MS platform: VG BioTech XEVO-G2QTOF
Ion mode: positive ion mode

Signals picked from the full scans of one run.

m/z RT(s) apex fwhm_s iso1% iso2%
163.939 39 2.6e2 6 - -
142.961 39 1.8e2 3 - -
118.941 40 1.7e2 6 - -
169.976 41 1.9e2 2 - -
163.942 41 2.2e2 6 - -
161.969 41 1.4e2 2 - -
94.544 44 2.3e2 4 - -
424.909 44 1.9e2 5 - -
240.954 45 4.5e2 5 - -
66.019 45 4.4e2 5 - -
158.011 45 4.2e2 5 - -
468.912 45 4.0e2 5 - -
100.022 45 3.0e2 4 - -
338.967 45 1.8e2 9 - -
123.039 45 1.8e2 7 - -
149.954 45 1.4e2 6 - -
74.530 45 1.3e2 4 - -
95.043 46 1.4e2 7 - -
286.138 52 2.5e2 4 - -
106.049 52 2.2e2 9 - -
186.075 56 4.1e2 6 - -
95.048 56 2.8e2 4 - -
175.061 56 2.5e2 6 - -
294.007 56 2.5e2 8 - -
183.048 56 2.2e2 6 - -
190.103 56 1.9e2 8 - -
233.976 56 1.3e2 8 - -
229.153 57 4.4e2 5 - -
99.043 57 4.3e2 5 - -
186.115 57 4.1e2 7 - -
231.099 57 3.5e2 4 - -
171.026 57 3.3e2 15 - -
161.044 57 2.7e2 6 - -
206.103 57 2.7e2 4 - -
70.064 57 2.5e2 6 - -
181.048 57 2.2e2 4 - -
101.024 57 2.0e2 9 - -
204.090 58 3.0e2 11 - -
84.081 58 2.0e2 6 - -
365.101 58 1.8e2 5 - -
188.129 58 1.2e2 7 - -
256.080 59 3.8e2 9 - -
142.086 59 1.7e2 7 - -
465.061 59 1.5e2 5 - -
233.057 60 4.4e2 5 - -
162.022 60 4.3e2 6 - -
517.002 60 2.9e2 12 - -
346.047 61 3.2e2 6 - -
306.005 61 2.0e2 6 - -
95.015 61 1.7e2 5 - -
203.054 61 1.5e2 8 - -
174.890 61 1.2e2 5 - -
159.947 63 1.5e2 7 - -
428.039 63 1.4e2 7 - -
368.008 63 1.4e2 6 - -
231.971 64 2.0e2 5 - -
305.036 64 1.7e2 8 - -
113.964 64 1.7e2 7 - -
147.028 65 1.3e2 2 - -
278.977 65 2.4e2 8 - -
124.036 65 1.8e2 4 - -
146.012 65 1.3e2 4 - -
130.966 65 1.2e2 6 - -
390.991 65 1.2e2 3 - -
145.052 65 1.2e2 4 - -
123.011 65 1.2e2 8 - -
335.973 66 2.8e2 4 - -
127.042 66 2.6e2 4 - -
305.018 66 1.5e2 2 - -
131.033 66 2.7e2 12 - -
124.040 66 2.0e2 3 - -
275.994 66 1.7e2 3 - -
177.001 66 1.3e2 2 - -
231.966 66 3.9e2 4 - -
388.990 66 3.3e2 9 - -
174.081 66 2.4e2 2 - -
113.962 66 1.7e2 4 - -
188.949 66 1.4e2 7 - -
463.054 66 1.2e2 3 - -
89.023 67 4.4e2 11 - -
131.032 67 2.5e2 7 - -
135.028 67 1.3e2 3 - -
207.050 67 1.2e2 4 - -
172.059 67 4.0e2 3 - -
172.089 67 2.2e2 4 - -
367.998 67 1.4e2 3 - -
206.961 67 1.4e2 2 - -
254.973 67 2.2e2 5 - -
162.026 67 1.8e2 5 - -
292.016 67 1.8e2 4 - -
256.084 67 1.6e2 3 - -
278.984 67 1.2e2 2 - -
293.020 67 1.2e2 5 - -
177.956 68 2.1e2 3 - -
229.957 68 2.1e2 2 - -
172.064 68 1.9e2 2 - -
175.017 68 1.9e2 3 - -
344.080 68 1.7e2 2 - -
245.114 68 1.6e2 3 - -
166.086 68 1.3e2 3 - -
334.972 68 1.2e2 1 - -
310.087 68 3.6e2 6 - -
363.973 68 1.7e2 3 - -
116.067 68 1.5e2 2 - -
130.963 68 1.5e2 2 - -
286.916 68 3.9e2 2 - -
158.959 68 3.6e2 3 - -
229.976 68 3.0e2 6 - -
259.966 68 1.3e2 3 - -
95.009 69 2.9e2 1 - -
206.956 69 1.3e2 4 - -
230.996 69 3.2e2 2 - -
162.017 69 1.3e2 2 - -
256.079 69 1.2e2 2 - -
141.016 69 4.1e2 5 - -
198.150 69 3.9e2 4 - -
229.971 69 2.1e2 5 - -
381.092 69 2.0e2 4 - -
344.093 70 3.6e2 5 - -
101.022 70 2.2e2 2 - -
72.084 70 1.8e2 5 - -
150.055 70 1.6e2 4 - -
128.946 70 2.3e2 4 - -
495.010 70 1.3e2 3 - -
162.021 72 1.6e2 5 - -
342.145 72 1.5e2 4 - -
96.960 72 1.3e2 5 - -
158.961 72 4.8e2 7 - -
189.034 72 4.5e2 1 - -
113.965 72 1.7e2 5 - -
150.061 73 2.0e2 5 - -
130.046 73 1.3e2 4 - -
381.075 73 4.1e2 5 - -
130.966 73 3.6e2 10 - -
128.950 73 3.4e2 3 - -
115.036 73 3.1e2 3 - -
233.056 73 1.8e2 2 - -
131.035 74 1.6e2 6 - -
335.973 74 2.4e2 2 - -
259.964 74 2.2e2 1 - -
186.105 74 1.9e2 1 - -
98.983 74 3.2e2 3 - -
205.951 74 2.7e2 2 - -
219.095 74 2.3e2 4 - -
146.117 74 1.4e2 1 - -
110.008 75 2.4e2 3 - -
299.930 75 1.9e2 3 - -
186.109 75 4.5e2 2 - -
263.950 75 2.6e2 11 - -
160.057 75 1.9e2 5 - -
148.032 76 1.6e2 6 - -
109.027 76 1.2e2 3 - -
158.965 77 2.1e2 7 - -
143.031 77 2.1e2 4 - -
68.995 77 1.6e2 7 - -
348.071 78 4.3e2 7 - -
348.061 78 2.4e2 7 - -
160.097 78 2.0e2 5 - -
85.028 78 1.9e2 8 - -
112.008 78 1.9e2 9 - -
172.061 78 1.8e2 5 - -
381.089 79 1.6e2 10 - -
391.963 79 1.3e2 6 - -
377.045 79 1.2e2 5 - -
133.034 81 4.7e2 7 - -
291.948 81 3.7e2 8 - -
381.072 81 1.4e2 7 - -
187.983 81 1.4e2 7 - -
344.143 82 1.7e2 6 - -
242.987 82 1.5e2 10 - -
231.097 83 2.7e2 4 - -
144.100 83 1.7e2 11 - -
335.080 83 1.6e2 11 - -
201.954 85 4.5e2 13 - -
340.081 85 1.7e2 5 - -
190.109 86 1.2e2 11 - -
154.087 87 3.6e2 8 - -
188.093 87 1.3e2 10 - -
235.003 89 2.2e2 11 - -
189.040 89 1.9e2 8 - -
148.035 89 1.8e2 5 - -
162.076 89 1.8e2 11 - -
232.995 89 1.6e2 8 - -
215.016 90 3.2e2 10 - -
87.007 90 1.3e2 7 - -
193.035 90 2.7e2 8 - -
391.980 90 1.6e2 20 - -
172.010 91 3.1e2 14 - -
148.061 91 3.0e2 9 - -
212.005 91 2.1e2 4 - -
391.987 91 2.0e2 15 - -
145.047 91 1.7e2 5 - -
114.055 91 1.6e2 4 - -
172.510 91 1.5e2 6 - -
291.953 92 3.6e2 14 - -
287.980 92 3.2e2 12 - -
332.561 92 2.4e2 9 - -
206.009 92 2.4e2 3 - -
123.058 92 2.4e2 10 - -
204.019 92 2.3e2 2 - -
